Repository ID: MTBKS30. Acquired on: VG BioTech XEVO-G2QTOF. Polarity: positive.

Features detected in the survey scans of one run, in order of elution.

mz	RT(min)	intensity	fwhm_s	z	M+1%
832.632	11.52	2.0e2	6	-	-
964.711	11.52	1.5e2	5	-	-
114.090	11.52	1.4e2	8	-	-
534.820	11.53	3.0e2	9	2	70
353.206	11.53	3.0e2	5	-	-
986.638	11.53	2.2e2	7	-	-
233.081	11.53	2.0e2	10	-	-
986.676	11.53	1.6e2	9	-	-
523.846	11.53	1.3e2	9	-	-
679.461	11.54	2.4e2	6	-	-
512.791	11.54	1.9e2	6	-	-
182.192	11.54	1.5e2	15	-	-
136.025	11.54	1.4e2	11	-	-
479.822	11.56	3.3e2	7	-	-
788.630	11.56	1.8e2	8	-	-
524.439	11.56	1.6e2	6	-	-
503.333	11.56	1.5e2	11	-	-
789.604	11.56	1.4e2	5	-	-
102.074	11.56	1.2e2	7	-	-
351.198	11.59	3.9e2	5	-	-
809.560	11.59	3.3e2	7	-	-
785.445	11.59	2.2e2	5	-	-
111.021	11.59	2.1e2	10	-	-
413.177	11.59	1.2e2	10	-	-
236.146	11.60	2.3e2	11	-	-
744.569	11.60	2.2e2	6	-	-
785.465	11.60	2.1e2	5	-	-
191.958	11.60	1.7e2	7	-	-
279.094	11.61	2.2e2	7	-	-
385.198	11.61	1.4e2	8	-	-
480.314	11.61	1.4e2	8	-	-
897.564	11.62	3.1e2	4	-	-
490.288	11.62	2.7e2	3	-	-
353.196	11.62	2.5e2	9	-	-
788.598	11.62	1.8e2	8	-	-
810.506	11.62	1.5e2	5	-	-
381.165	11.62	1.4e2	2	-	-
350.183	11.62	1.2e2	5	-	-
187.124	11.63	2.8e2	13	-	-
766.507	11.63	2.3e2	3	-	-
234.964	11.63	2.0e2	10	-	-
363.146	11.63	1.5e2	3	-	-
235.175	11.63	1.3e2	6	-	-
199.182	11.63	1.2e2	6	-	-
941.633	11.64	3.2e2	3	-	-
321.141	11.64	1.5e2	10	-	-
111.018	11.65	2.5e2	3	-	-
985.659	11.65	1.7e2	7	-	-
139.911	11.65	1.6e2	4	-	-
336.211	11.65	1.2e2	8	-	-
226.176	11.66	3.4e2	5	-	-
485.319	11.66	1.2e2	4	-	-
170.097	11.66	2.2e2	13	-	-
365.178	11.67	3.4e2	3	-	-
363.159	11.67	2.0e2	6	-	-
347.189	11.67	1.5e2	17	-	-
744.587	11.67	1.3e2	4	-	-
701.409	11.67	1.2e2	6	-	-
501.359	11.68	2.9e2	6	-	-
158.117	11.68	2.5e2	6	-	-
236.958	11.68	1.8e2	12	-	-
854.556	11.68	1.3e2	6	-	-
589.412	11.69	2.3e2	5	-	-
284.296	11.69	1.4e2	4	-	-
352.194	11.69	1.2e2	13	-	-
365.163	11.72	3.0e2	8	-	-
136.020	11.72	2.3e2	4	-	-
275.121	11.72	2.0e2	4	-	-
182.190	11.72	1.7e2	6	-	-
853.582	11.72	1.6e2	4	-	-
334.049	11.72	1.4e2	6	-	-
102.090	11.72	1.4e2	13	-	-
369.204	11.73	2.0e2	16	-	-
170.093	11.73	1.9e2	6	-	-
321.132	11.73	1.9e2	11	-	-
341.139	11.73	1.3e2	7	-	-
677.471	11.73	1.3e2	7	-	-
297.248	11.73	1.2e2	5	-	-
114.092	11.73	1.2e2	3	-	-
379.148	11.74	2.6e2	2	-	-
501.348	11.74	2.5e2	3	-	-
254.152	11.75	3.3e2	6	-	-
351.196	11.75	3.0e2	7	-	-
363.163	11.75	2.4e2	8	-	-
222.854	11.75	1.5e2	9	-	-
145.985	11.75	1.2e2	6	-	-
425.152	11.76	1.4e2	6	-	-
637.406	11.77	3.8e2	5	-	-
351.186	11.77	2.7e2	12	-	-
240.162	11.77	2.5e2	3	-	-
251.186	11.77	1.7e2	4	-	-
420.321	11.77	1.2e2	4	-	-
354.415	11.78	3.1e2	8	-	-
236.147	11.78	2.6e2	13	-	-
422.304	11.78	1.7e2	5	-	-
240.158	11.79	3.3e2	3	-	-
158.114	11.79	2.1e2	10	-	-
279.095	11.79	2.1e2	4	-	-
381.167	11.79	1.9e2	12	-	-
136.020	11.80	2.2e2	5	-	-
200.164	11.80	1.8e2	6	-	-
336.052	11.80	1.8e2	4	-	-
383.184	11.80	1.2e2	9	-	-
399.194	11.81	2.7e2	20	-	-
225.165	11.81	2.4e2	7	-	-
235.176	11.81	2.0e2	7	-	-
797.165	11.81	1.3e2	5	-	-
198.149	11.81	1.3e2	4	-	-
813.495	11.82	3.6e2	5	-	-
233.077	11.82	2.5e2	15	-	-
182.189	11.82	2.1e2	5	-	-
122.926	11.82	1.9e2	6	-	-
337.218	11.82	1.8e2	7	-	-
350.183	11.82	1.8e2	8	-	-
70.066	11.82	1.3e2	8	-	-
242.287	11.82	1.2e2	3	-	-
234.965	11.83	3.5e2	8	-	-
179.064	11.83	1.5e2	10	-	-
102.075	11.83	1.4e2	7	-	-
226.181	11.86	3.5e2	4	-	-
236.966	11.86	2.8e2	8	-	-
111.020	11.86	2.5e2	14	-	-
515.855	11.87	3.6e2	3	-	-
122.923	11.87	2.0e2	13	-	-
254.162	11.87	1.9e2	8	-	-
240.154	11.87	1.7e2	5	-	-
254.155	11.88	3.4e2	10	-	-
321.312	11.88	3.4e2	3	-	-
206.885	11.88	1.6e2	9	-	-
228.196	11.89	3.9e2	5	-	-
363.154	11.89	2.6e2	9	-	-
881.620	11.90	3.1e2	6	-	-
254.150	11.90	2.3e2	11	-	-
279.096	11.90	1.7e2	7	-	-
246.118	11.90	1.6e2	2	-	-
236.142	11.91	3.2e2	18	-	-
505.299	11.91	2.8e2	4	-	-
537.870	11.91	2.2e2	8	-	-
570.335	11.91	1.6e2	5	-	-
281.247	11.91	1.5e2	8	-	-
425.154	11.91	1.3e2	5	-	-
200.164	11.91	1.2e2	2	-	-
482.293	11.92	3.4e2	4	-	-
1013.670	11.92	3.1e2	5	-	-
927.628	11.92	2.3e2	4	-	-
516.350	11.92	2.2e2	6	-	-
882.585	11.92	1.9e2	5	-	-
222.850	11.92	1.7e2	5	-	-
236.962	11.93	2.7e2	13	-	-
925.595	11.93	2.7e2	5	-	-
493.840	11.93	2.4e2	6	-	-
231.098	11.93	2.0e2	6	-	-
337.211	11.93	1.9e2	6	-	-
441.265	11.93	1.4e2	2	-	-
773.626	11.93	1.2e2	6	-	-
129.067	11.94	2.1e2	6	-	-
1013.696	11.94	1.8e2	5	-	-
279.100	11.94	1.5e2	10	-	-
548.839	11.95	3.5e2	9	-	-
537.864	11.95	2.4e2	9	-	-
122.925	11.95	2.2e2	16	-	-
794.526	11.95	1.8e2	8	-	-
347.174	11.95	1.8e2	8	-	-
112.089	11.95	1.7e2	6	-	-
482.796	11.95	1.7e2	4	-	-
194.949	11.95	1.2e2	10	-	-
153.135	11.96	3.1e2	4	-	-
882.619	11.96	2.1e2	4	-	-
234.960	11.96	1.8e2	4	-	-
505.309	11.96	1.8e2	4	-	-
816.629	11.96	1.7e2	6	-	-
321.127	11.96	1.3e2	5	-	-
1014.671	11.96	1.2e2	9	-	-
705.485	11.97	3.8e2	9	-	-
351.191	11.97	3.8e2	5	-	-
349.184	11.97	3.6e2	12	-	-
640.541	11.97	2.7e2	7	-	-
429.238	11.97	2.0e2	6	-	-
142.097	11.97	1.7e2	9	-	-
102.089	11.97	1.3e2	4	-	-
415.187	11.97	1.2e2	5	-	-
240.158	12.00	3.1e2	7	-	-
363.154	12.00	2.7e2	4	-	-
187.126	12.00	2.5e2	5	-	-
429.000	12.00	1.6e2	6	-	-
684.572	12.00	1.4e2	6	-	-
559.886	12.00	1.4e2	5	-	-
338.338	12.00	3.7e2	5	-	-
130.157	12.00	3.7e2	12	-	-
596.508	12.00	2.8e2	2	-	-
552.481	12.00	2.6e2	4	-	-
661.491	12.00	1.4e2	6	-	-
335.191	12.01	2.9e2	8	-	-
617.426	12.01	2.7e2	7	-	-
838.568	12.01	2.7e2	7	-	-
207.159	12.01	1.5e2	9	-	-
485.373	12.02	2.6e2	4	-	-
170.095	12.02	2.0e2	7	-	-
525.237	12.02	2.0e2	5	-	-
750.519	12.02	1.9e2	4	-	-
794.543	12.03	2.8e2	8	-	-
399.185	12.03	2.7e2	3	-	-
383.184	12.03	1.9e2	5	-	-
597.511	12.03	1.2e2	4	-	-
565.146	12.03	1.2e2	8	-	-
363.165	12.03	1.2e2	4	-	-
365.170	12.04	3.4e2	3	-	-
353.212	12.04	2.7e2	9	-	-
189.961	12.04	2.0e2	27	-	-
429.244	12.04	1.8e2	4	-	-
363.146	12.04	1.8e2	2	-	-
574.415	12.04	1.5e2	4	-	-
254.154	12.05	3.8e2	4	-	-
573.407	12.05	2.5e2	7	-	-
529.380	12.05	2.2e2	9	-	-
365.180	12.05	1.9e2	6	-	-
202.184	12.05	1.5e2	9	-	-
441.337	12.06	3.1e2	4	-	-
381.166	12.06	2.4e2	3	-	-
526.320	12.06	2.0e2	6	-	-
275.132	12.06	1.4e2	5	-	-
225.167	12.07	3.5e2	3	-	-
233.075	12.07	1.7e2	7	-	-
139.912	12.07	1.5e2	3	-	-
881.617	12.07	1.4e2	3	-	-
143.127	12.07	1.4e2	12	-	-
130.158	12.08	3.3e2	3	-	-
525.217	12.08	2.9e2	6	-	-
428.377	12.08	2.2e2	3	-	-
182.187	12.08	1.5e2	7	-	-
102.092	12.08	1.5e2	3	-	-
350.178	12.09	1.2e2	8	-	-
236.964	12.10	3.3e2	8	-	-
226.182	12.10	2.4e2	16	-	-
354.406	12.10	2.4e2	9	-	-
240.160	12.10	2.0e2	3	-	-
187.125	12.11	3.2e2	7	-	-
225.170	12.11	2.3e2	9	-	-
399.197	12.11	1.9e2	9	-	-
472.440	12.11	1.9e2	7	-	-
149.024	12.11	1.5e2	5	-	-
235.182	12.11	1.3e2	10	-	-
233.079	12.11	1.3e2	4	-	-
234.960	12.14	2.5e2	7	-	-
146.980	12.16	3.9e2	4	-	-
279.091	12.16	1.5e2	15	-	-
367.189	12.17	3.8e2	8	-	-
112.090	12.17	2.5e2	4	-	-
363.158	12.17	1.9e2	2	-	-
200.164	12.17	1.8e2	3	-	-
202.180	12.17	1.6e2	9	-	-
148.932	12.17	1.4e2	3	-	-
277.107	12.18	1.4e2	5	-	-
427.382	12.19	2.4e2	2	-	-
136.021	12.19	1.8e2	8	-	-
240.163	12.20	2.6e2	11	-	-
337.210	12.20	1.9e2	15	-	-
130.166	12.20	1.8e2	4	-	-
158.119	12.20	1.9e2	4	-	-
279.101	12.20	1.4e2	3	-	-
225.168	12.21	3.9e2	16	-	-
525.237	12.21	3.0e2	5	-	-
136.024	12.21	2.2e2	3	-	-
383.183	12.21	2.2e2	4	-	-
207.162	12.21	2.0e2	6	-	-
379.150	12.21	1.8e2	5	-	-
86.078	12.21	1.4e2	4	-	-
289.142	12.22	3.9e2	3	-	-
231.101	12.22	2.9e2	4	-	-
363.153	12.22	2.5e2	11	-	-
236.142	12.22	2.3e2	5	-	-
367.184	12.23	3.3e2	10	-	-
233.082	12.23	2.1e2	6	-	-
381.171	12.23	1.7e2	9	-	-
279.097	12.23	1.7e2	6	-	-
422.305	12.23	1.7e2	10	-	-
347.184	12.24	1.7e2	6	-	-
139.914	12.24	1.6e2	7	-	-
399.182	12.24	1.4e2	3	-	-
130.159	12.25	3.7e2	10	-	-
122.921	12.25	2.4e2	5	-	-
158.115	12.28	1.5e2	4	-	-
273.107	12.29	1.4e2	9	-	-
234.962	12.30	3.4e2	11	-	-
240.156	12.30	2.8e2	11	-	-
338.340	12.30	1.8e2	6	-	-
207.158	12.30	1.3e2	2	-	-
337.217	12.31	1.7e2	17	-	-
236.144	12.32	3.2e2	11	-	-
354.405	12.32	2.6e2	7	-	-
275.130	12.32	2.1e2	3	-	-
191.962	12.32	1.8e2	17	-	-
170.095	12.32	1.8e2	23	-	-
415.188	12.33	1.3e2	2	-	-
337.200	12.33	1.2e2	3	-	-
184.983	12.34	1.8e2	2	-	-
347.175	12.34	1.3e2	9	-	-
525.239	12.34	1.3e2	6	-	-
353.206	12.34	2.6e2	10	-	-
251.187	12.34	1.6e2	3	-	-
112.090	12.35	1.7e2	3	-	-
565.164	12.35	1.3e2	2	-	-
565.135	12.36	1.7e2	2	-	-
231.098	12.37	2.8e2	8	-	-
351.202	12.37	2.8e2	6	-	-
226.177	12.37	2.2e2	5	-	-
149.023	12.37	1.7e2	1	-	-
366.364	12.37	1.5e2	4	-	-
143.126	12.38	1.6e2	10	-	-
171.155	12.38	1.2e2	5	-	-
413.166	12.39	1.6e2	7	-	-
129.066	12.39	1.6e2	9	-	-
236.959	12.42	3.2e2	6	-	-
429.236	12.42	2.0e2	8	-	-
70.065	12.42	1.7e2	9	-	-
102.092	12.42	1.3e2	5	-	-
102.075	12.43	1.3e2	5	-	-
558.078	12.44	3.3e2	8	-	-
279.097	12.44	1.9e2	5	-	-
369.199	12.44	1.7e2	3	-	-
377.141	12.44	1.4e2	4	-	-
338.347	12.44	1.4e2	8	-	-
569.363	12.45	3.9e2	3	1	33
367.194	12.45	3.7e2	4	-	-
226.183	12.45	1.2e2	5	-	-
240.161	12.46	2.8e2	8	-	-
560.095	12.46	1.9e2	5	-	-
100.077	12.46	1.8e2	5	-	-
340.358	12.46	1.4e2	4	-	-
429.005	12.46	1.3e2	6	-	-
561.092	12.47	1.5e2	6	-	-
403.104	12.47	1.2e2	3	-	-
559.108	12.48	3.0e2	4	-	-
465.330	12.48	1.4e2	6	-	-
111.090	12.48	1.2e2	4	-	-
399.196	12.49	2.4e2	11	-	-
111.021	12.49	2.4e2	4	-	-
236.146	12.49	2.0e2	8	-	-
441.257	12.49	1.5e2	7	-	-
365.171	12.50	3.9e2	10	-	-
236.139	12.50	2.0e2	5	-	-
207.159	12.50	1.9e2	4	-	-
413.178	12.50	1.4e2	8	-	-
191.958	12.50	1.3e2	4	-	-
194.948	12.51	1.8e2	3	-	-
429.163	12.51	1.2e2	6	-	-
369.195	12.51	1.2e2	2	-	-
428.996	12.51	1.9e2	5	-	-
415.197	12.51	1.8e2	2	-	-
559.095	12.53	3.0e2	4	-	-
337.211	12.53	2.4e2	4	-	-
226.177	12.53	2.4e2	5	-	-
187.124	12.53	2.2e2	11	-	-
112.083	12.53	2.1e2	4	-	-
143.127	12.53	1.8e2	4	-	-
233.081	12.56	2.0e2	6	-	-
111.020	12.56	2.0e2	6	-	-
279.097	12.56	1.6e2	5	-	-
525.222	12.56	2.9e2	23	-	-
231.100	12.57	2.5e2	5	-	-
413.187	12.57	1.2e2	3	-	-
235.181	12.58	3.0e2	4	-	-
170.095	12.58	2.3e2	17	-	-
103.956	12.58	1.9e2	2	-	-
399.191	12.58	1.9e2	2	-	-
353.208	12.59	3.0e2	4	-	-
254.149	12.59	2.7e2	9	-	-
182.191	12.59	2.1e2	3	-	-
136.020	12.59	1.6e2	10	-	-
207.161	12.59	1.3e2	3	-	-
226.181	12.60	3.3e2	2	-	-
189.959	12.60	2.0e2	2	-	-
139.910	12.60	1.3e2	7	-	-
236.142	12.60	2.8e2	9	-	-
233.075	12.60	1.7e2	7	-	-
275.128	12.60	1.6e2	5	-	-
187.129	12.60	1.5e2	4	-	-
365.181	12.61	1.6e2	6	-	-
200.164	12.62	2.6e2	3	-	-
251.183	12.62	1.3e2	7	-	-
363.168	12.62	1.2e2	4	-	-
233.084	12.63	1.2e2	4	-	-
111.092	12.63	1.2e2	8	-	-
139.916	12.63	2.3e2	8	-	-
125.090	12.63	1.2e2	14	-	-
353.200	12.64	2.8e2	3	-	-
429.233	12.64	1.5e2	4	-	-
226.173	12.64	1.5e2	3	-	-
428.993	12.65	1.8e2	2	-	-
226.183	12.66	2.2e2	6	-	-
413.166	12.66	2.0e2	4	1	23
202.181	12.67	3.2e2	4	-	-
225.162	12.67	2.9e2	5	-	-
363.160	12.67	2.8e2	7	-	-
225.171	12.67	2.2e2	9	-	-
353.214	12.67	1.7e2	8	-	-
207.159	12.67	1.3e2	6	-	-
363.149	12.72	2.0e2	10	-	-
336.204	12.72	1.7e2	4	-	-
349.172	12.73	2.8e2	2	-	-
